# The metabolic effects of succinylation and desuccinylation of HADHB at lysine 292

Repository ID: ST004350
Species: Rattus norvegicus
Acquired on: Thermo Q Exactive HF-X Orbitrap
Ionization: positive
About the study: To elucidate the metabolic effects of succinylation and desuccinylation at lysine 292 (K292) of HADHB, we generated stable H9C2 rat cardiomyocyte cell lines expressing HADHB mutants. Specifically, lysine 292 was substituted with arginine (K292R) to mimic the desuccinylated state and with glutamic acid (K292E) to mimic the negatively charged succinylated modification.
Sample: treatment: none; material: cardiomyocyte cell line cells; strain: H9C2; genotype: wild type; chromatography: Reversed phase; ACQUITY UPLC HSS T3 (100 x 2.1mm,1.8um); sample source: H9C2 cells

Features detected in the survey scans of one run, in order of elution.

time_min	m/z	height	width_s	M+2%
1.32	173.9847	3.3e6	27	-
1.32	153.1275	2.7e6	25	-
1.32	364.1173	2.6e6	6	-
1.32	241.1019	2.4e6	23	-
1.32	193.1088	2.2e6	4	-
1.32	109.0651	2.1e6	22	-
1.32	105.1106	1.9e6	8	-
1.32	134.0448	1.8e6	22	-
1.32	152.0162	1.6e6	14	-
1.32	237.1467	1.2e6	15	-
1.33	113.0349	4.8e6	19	-
1.33	362.0859	3.1e6	6	-
1.33	104.0710	2.9e6	25	-
1.33	234.1337	1.9e6	10	-
1.33	235.1696	1.9e6	23	-
1.33	129.0540	1.8e6	8	-
1.33	83.0498	1.5e6	15	-
1.33	192.0401	1.2e6	6	-
1.34	220.1180	9.4e6	15	-
1.34	248.0322	5.3e6	5	-
1.34	195.0649	5.0e6	28	-
1.34	249.0543	4.5e6	7	-
1.34	323.0701	3.7e6	7	-
1.34	110.0603	3.5e6	16	-
1.34	166.0731	2.4e6	9	-
1.34	253.9505	2.3e6	23	-
1.34	237.0868	2.3e6	9	-
1.34	228.0864	2.1e6	3	-
1.34	254.1610	2.1e6	4	-
1.34	454.1829	2.0e6	8	-
1.34	262.1649	2.0e6	9	-
1.34	370.2028	1.6e6	5	-
1.34	186.0762	1.3e6	6	-
1.34	167.1072	1.2e6	5	-
1.35	86.0605	9.0e6	14	-
1.35	227.1261	8.7e6	27	-
1.35	364.8723	7.7e6	4	-
1.35	208.1131	5.6e6	7	-
1.35	243.0738	2.3e6	7	-
1.35	124.0523	2.0e6	5	-
1.35	108.0448	1.3e6	8	-
1.35	113.0964	9.6e5	19	-
1.37	136.0218	6.6e6	247	-
1.37	271.0918	4.8e6	5	-
1.37	96.0450	3.2e6	7	-
1.37	300.6765	2.9e6	4	-
1.37	90.5075	2.1e6	11	-
1.37	192.7885	1.7e6	5	-
1.37	166.0655	1.2e6	5	-
1.37	317.1149	1.1e6	14	-
1.37	251.0472	9.1e5	6	-
1.38	175.0867	3.1e6	7	-
1.38	137.1324	3.0e6	35	-
1.38	445.1202	2.6e6	28	-
1.38	226.6291	2.5e6	5	-
1.38	142.0264	1.6e6	23	-
1.38	153.9787	1.3e6	10	-
1.38	128.1068	1.2e6	11	-
1.38	466.1904	1.1e6	3	-
1.38	307.6527	1.0e6	5	-
1.39	146.0812	5.0e6	18	-
1.39	127.0504	4.1e6	5	-
1.39	189.1235	2.2e6	11	-
1.39	166.0502	2.1e6	5	-
1.39	198.0195	2.0e6	7	-
1.39	130.0325	1.6e6	6	-
1.39	201.0884	1.6e6	18	-
1.39	200.9963	1.4e6	18	-
1.39	220.0015	1.3e6	4	-
1.39	191.1045	1.3e6	10	-
1.39	130.1421	1.1e6	14	-
1.39	262.0913	9.8e5	8	-
1.40	184.0606	2.1e6	5	-
1.40	231.0837	1.5e6	7	-
1.40	115.0868	1.2e6	16	-
1.40	213.9827	1.2e6	16	-
1.42	128.1434	2.6e6	26	-
1.42	656.2834	1.7e6	6	-
1.42	205.0972	1.6e6	22	-
1.42	168.1233	1.6e6	10	-
1.42	240.9250	1.2e6	11	-
1.42	97.0290	1.2e6	12	-
1.42	188.1645	1.2e6	4	-
1.42	291.9070	1.1e6	6	-
1.42	142.9384	1.1e6	9	-
1.42	285.0824	1.1e6	5	-
1.42	233.0916	1.0e6	5	-
1.42	112.0509	8.9e5	7	-
1.42	611.1828	8.4e5	7	-
1.43	151.0969	4.2e6	8	-
1.43	172.9567	3.3e6	28	-
1.43	126.0219	3.1e6	23	-
1.43	405.0095	1.4e6	21	-
1.43	210.1289	1.3e6	15	-
1.43	212.0431	1.3e6	11	-
1.43	241.1154	1.1e6	9	-
1.43	180.9039	9.7e5	6	-
1.43	307.0622	9.5e5	5	-
1.44	89.0601	2.2e6	25	-
1.44	129.0543	1.5e6	7	-
1.44	332.9334	9.9e5	6	-
1.45	229.0991	5.8e6	25	-
1.45	105.0426	3.2e6	26	-
1.45	255.2319	9.6e5	6	-
1.47	98.9879	1.3e6	4	-
1.47	82.5377	1.2e6	13	-
1.47	122.0603	1.2e6	19	-
1.47	213.1100	1.1e6	10	-
1.47	251.0002	9.6e5	14	-
1.47	153.0110	8.3e5	3	-
1.48	193.9306	1.0e6	6	-
1.48	217.1800	9.9e5	14	-
1.48	658.8901	9.1e5	6	-
1.49	378.1333	5.9e6	10	-
1.49	169.1223	1.9e6	23	-
1.49	176.9926	1.5e6	7	-
1.49	99.5317	1.3e6	16	-
1.49	158.0812	8.6e5	8	-
1.50	290.0854	7.1e6	7	-
1.50	389.1310	4.0e6	10	-
1.50	234.9570	3.2e6	22	-
1.50	140.0021	2.7e6	28	-
1.50	247.1289	2.3e6	14	-
1.50	186.9949	2.0e6	16	-
1.50	222.1702	1.4e6	8	-
1.50	200.0230	1.4e6	7	-
1.50	400.1150	1.1e6	4	-
1.50	215.1642	8.7e5	8	-
1.52	137.0591	2.9e6	13	-
1.52	506.2023	2.1e6	7	-
1.52	123.1169	1.3e6	14	-
1.52	187.0456	9.4e5	11	-
1.53	150.0552	3.2e6	8	-
1.53	119.0354	2.1e6	10	-
1.53	156.9908	2.1e6	19	-
1.53	171.1008	1.2e6	13	-
1.53	163.1245	1.1e6	7	-
1.54	224.1282	3.2e6	26	-
1.54	233.1502	3.1e6	9	-
1.54	94.0457	2.8e6	12	-
1.54	164.0423	2.0e6	23	-
1.54	219.1341	2.0e6	14	-
1.54	291.2527	1.7e6	19	-
1.54	119.0855	1.5e6	15	-
1.54	98.0606	1.3e6	20	-
1.54	137.0707	1.1e6	15	-
1.54	149.0162	1.1e6	12	-
1.54	115.9644	8.9e5	11	-
1.55	98.5126	9.2e6	137	-
1.55	116.0531	5.2e6	10	-
1.55	111.0395	4.5e6	21	-
1.55	113.9639	4.1e6	66	-
1.55	249.1263	1.7e6	8	-
1.55	139.9880	1.4e6	15	-
1.55	139.0754	1.4e6	16	-
1.55	85.0653	1.3e6	16	-
1.55	163.1411	1.2e6	8	-
1.55	112.8959	1.0e6	6	-
1.55	137.0961	1.0e6	13	-
1.55	95.0689	8.4e5	7	-
1.57	186.0341	8.4e6	64	-
1.57	199.0013	3.4e6	28	-
1.57	195.0056	2.8e6	24	-
1.57	114.0553	2.6e6	20	-
1.57	143.0338	2.2e6	27	-
1.57	190.0501	1.5e6	16	-
1.57	210.0094	1.3e6	8	-
1.57	192.0326	1.1e6	5	-
1.58	90.5265	7.2e6	29	-
1.58	88.1127	1.5e6	9	-
1.58	111.0441	1.3e6	17	-
1.58	610.1865	1.2e6	8	-
1.58	157.0850	1.1e6	13	-
1.58	144.9824	8.4e5	11	-
1.59	88.0399	3.7e6	25	-
1.59	103.0580	2.2e6	8	-
1.59	165.5296	1.6e6	4	-
1.59	166.6461	1.5e6	4	-
1.59	380.1493	9.9e5	4	-
1.60	119.0900	2.3e6	25	-
1.60	313.2353	2.0e6	22	-
1.60	174.1123	1.3e6	4	-
1.62	591.9806	2.9e6	18	-
1.62	355.0706	1.8e6	23	-
1.63	215.0485	3.4e6	13	-
1.63	330.0091	2.7e6	13	-
1.64	208.0051	3.0e6	24	-
1.64	262.8078	2.0e6	8	-
1.65	183.0808	7.6e6	75	-
1.65	252.1097	5.5e6	7	-
1.65	223.0640	2.5e6	26	-
1.67	167.1060	3.5e6	5	-
1.68	164.0739	7.3e6	10	-
1.68	133.0974	3.7e6	15	-
1.68	415.2080	3.0e6	4	-
1.68	232.1181	2.8e6	7	-
1.68	226.0242	2.8e6	13	-
1.68	99.0445	2.5e6	28	-
1.69	138.0914	1.1e7	19	-
1.69	121.0783	6.6e6	4	-
1.69	250.1287	6.0e6	7	-
1.69	272.1103	3.9e6	11	-
1.70	121.0650	9.0e6	12	-
1.70	169.0944	3.7e6	6	-
1.70	150.0268	3.6e6	61	-
1.70	127.1118	2.7e6	46	-
1.70	397.1118	2.6e6	7	-
1.72	102.0467	1.0e7	10	-
1.72	190.0863	7.0e6	9	-
1.72	204.0869	5.4e6	10	-
1.72	77.0393	5.1e6	6	-
1.72	165.5302	5.1e6	4	-
1.72	207.1130	4.8e6	11	-
1.72	185.0490	3.8e6	11	-
1.72	113.0601	2.5e6	37	-
1.73	105.0703	6.7e6	9	-
1.73	199.1690	4.2e6	55	-
1.73	88.0399	4.2e6	42	-
1.73	148.0755	3.7e6	11	-
1.73	280.0273	2.6e6	12	-
1.73	99.5125	2.5e6	9	-
1.73	126.0552	1.9e6	15	-
1.74	121.0784	8.5e6	3	-
1.74	209.0917	6.2e6	10	-
1.74	79.0549	3.6e6	12	-
1.74	187.1439	3.4e6	22	-
1.74	128.0709	3.1e6	142	-
1.74	385.0828	2.7e6	7	-
1.75	119.0735	9.8e6	9	-
1.75	331.1641	8.3e6	7	-
1.75	299.5754	3.5e6	13	-
1.75	591.9813	3.3e6	26	-
1.75	328.2115	2.8e6	9	-
1.76	165.5251	3.9e6	13	-
1.78	121.0785	5.5e6	4	-
1.78	237.0863	3.1e6	10	-
1.78	145.0846	3.0e6	4	-
1.78	123.1000	2.0e6	10	-
1.79	127.0502	3.9e6	7	-
1.79	211.1073	3.0e6	5	-
1.79	93.1408	2.5e6	13	-
1.79	450.0188	2.3e6	4	-
1.79	102.1114	1.8e6	5	-
1.80	80.0500	9.9e6	48	-
1.80	198.0036	2.9e6	36	-
1.80	360.2003	2.6e6	5	-
1.80	140.0020	2.6e6	79	-
1.80	141.0910	1.7e6	25	-
1.80	85.0290	1.5e6	25	-
1.80	108.0449	1.3e6	26	-
1.81	350.1204	3.2e6	9	-
1.81	633.7859	2.3e6	4	-
1.81	239.1611	2.1e6	14	-
1.81	161.0186	1.6e6	8	-
1.81	88.1127	1.3e6	7	-
1.81	89.1078	8.7e5	9	-
1.83	126.0553	1.8e6	18	-
1.83	165.0513	1.4e6	21	-
1.83	348.0707	1.2e6	10	-
1.84	310.1292	1.0e7	10	-
1.84	130.0864	2.7e6	65	-
1.84	234.9570	2.4e6	29	-
1.84	109.0453	1.9e6	5	-
1.84	205.4380	1.5e6	18	-
1.84	348.9902	1.2e6	21	-
1.84	283.0702	1.0e6	18	-
1.84	189.1234	8.7e5	4	-
1.85	214.9875	3.4e6	32	-
1.85	208.0053	2.6e6	17	-
1.85	164.9299	2.2e6	16	-
1.85	343.8650	2.0e6	12	-
1.85	94.1039	1.9e6	10	-
1.85	167.1063	1.9e6	12	-
1.85	150.0583	1.7e6	22	-
1.85	302.1443	1.7e6	24	-
1.85	177.1021	1.6e6	6	-
1.85	155.1068	1.6e6	23	-
1.85	350.9869	1.3e6	8	-
1.85	89.0795	1.1e6	20	-
1.85	225.1177	9.3e5	8	-
1.86	104.9928	9.2e6	34	-
1.86	224.6317	2.1e6	6	-
1.86	253.9506	1.9e6	10	-
1.86	181.9928	1.7e6	25	-
1.86	200.9965	1.5e6	12	-
1.86	444.0310	1.4e6	23	-
1.86	271.6684	1.2e6	5	-
1.86	371.1010	1.2e6	19	-
1.86	130.1419	1.2e6	20	-
1.86	158.0127	1.0e6	17	-
1.88	620.9337	4.5e6	55	-
1.88	153.0911	1.3e6	22	-
1.88	529.9881	1.2e6	5	-
1.88	195.1745	9.5e5	15	-
1.88	106.0655	9.5e5	14	-
1.88	97.0402	8.8e5	17	-
1.89	396.0904	4.9e6	13	-
1.89	308.0907	3.2e6	28	-
1.89	172.9564	2.6e6	67	-
1.89	99.0445	2.4e6	94	-
1.89	369.3501	1.8e6	9	-
1.89	304.1826	1.8e6	4	-
1.89	180.1177	1.7e6	7	-
1.89	117.0744	1.4e6	41	-
1.89	106.0502	1.3e6	25	-
1.89	343.1442	1.3e6	8	-
1.89	137.0712	9.3e5	18	-
1.90	224.1282	3.2e6	105	-
1.90	221.0925	3.2e6	10	-
1.90	174.1127	2.1e6	7	-
1.90	279.1337	1.5e6	7	-
1.90	135.0030	1.4e6	24	-
1.90	283.0871	1.4e6	3	-
1.90	251.1610	1.3e6	7	-
1.90	235.4864	1.2e6	10	-
1.90	139.9822	1.1e6	17	-
1.90	142.0263	1.1e6	16	-
1.90	256.2638	1.1e6	18	-
1.90	158.0812	9.5e5	15	-
1.91	256.7889	7.7e6	10	-
1.91	257.6602	2.5e6	10	-
1.91	281.1070	1.9e6	4	-
1.91	212.1185	1.4e6	4	-
1.91	203.1393	1.4e6	13	-
1.91	213.9828	1.2e6	22	-
1.91	256.0616	1.2e6	7	-
1.91	135.1170	9.9e5	19	-
1.91	169.9771	9.0e5	14	-
1.91	132.0446	8.7e5	6	-
1.93	175.0862	3.8e6	7	-
1.93	144.0657	3.0e6	21	-
1.93	497.1146	2.7e6	8	-
1.93	344.2001	1.4e6	11	-
1.93	145.1223	1.0e6	7	-
1.94	146.1173	9.2e6	10	-
1.94	234.0799	8.4e6	16	-
1.94	186.1180	3.0e6	26	-
1.94	85.5908	2.7e6	13	-
1.94	251.0771	1.5e6	8	-
1.94	111.5224	1.1e6	13	-
1.94	257.1608	9.9e5	4	-
1.94	224.0912	9.2e5	13	-
1.94	295.1948	8.4e5	7	-
1.95	94.1039	2.2e6	4	-
1.95	222.1700	1.8e6	23	-
1.95	529.9815	1.1e6	13	-
1.95	372.0125	1.0e6	8	-
1.95	342.8764	1.0e6	4	-
1.95	96.0453	8.5e5	16	-
1.95	132.0960	8.5e5	19	-
1.96	201.1601	4.1e6	6	-
1.96	354.0779	3.2e6	11	-
1.96	174.1486	1.4e6	7	-
1.96	121.0783	1.2e6	5	-
1.96	385.1978	1.2e6	6	-
1.96	351.6337	1.1e6	6	-
1.96	121.1014	1.0e6	22	-
1.96	162.0762	9.8e5	7	-
1.98	461.2118	7.3e6	8	-
1.98	257.4087	5.5e6	6	-
1.98	688.1560	4.6e6	8	-
1.98	405.8577	3.0e6	4	-
1.98	344.5819	2.8e6	7	-
1.98	170.5623	2.6e6	7	-
1.98	158.0352	2.5e6	7	-
1.98	100.1125	2.2e6	8	-
1.98	357.0974	1.7e6	10	-
1.98	200.7659	1.7e6	19	-
1.98	710.1388	1.4e6	7	-
1.98	123.0804	1.3e6	22	-
1.98	274.6646	1.3e6	6	-
1.99	196.0969	1.0e7	5	-
1.99	137.0599	2.8e6	10	-
1.99	362.0590	1.9e6	10	-
1.99	212.1497	1.6e6	10	-
1.99	239.0907	1.6e6	13	-
1.99	79.5868	1.3e6	22	-
1.99	166.1125	1.3e6	7	-
1.99	120.0447	1.1e6	9	-
1.99	206.0404	1.1e6	16	-
1.99	181.1223	9.7e5	16	-
2.00	136.0757	3.1e6	13	-
2.00	157.1222	1.2e6	22	-
2.00	99.5316	1.2e6	19	-
2.00	179.0700	1.2e6	4	-
2.00	247.0773	9.8e5	4	-
2.00	163.1244	9.6e5	14	-
2.00	166.0552	9.5e5	4	-
2.01	460.1920	5.1e6	5	-
2.01	264.0813	4.3e6	10	-
2.01	258.0741	3.4e6	10	-
2.01	274.1627	2.9e6	7	-
2.01	178.5490	2.9e6	8	-
2.01	233.0782	2.6e6	6	-
2.01	140.0684	2.0e6	24	-
2.01	205.0089	1.1e6	20	-
2.01	124.0758	1.1e6	13	-
2.01	282.1190	1.1e6	4	-
2.01	299.0908	1.0e6	4	-
2.01	156.1020	9.5e5	8	-
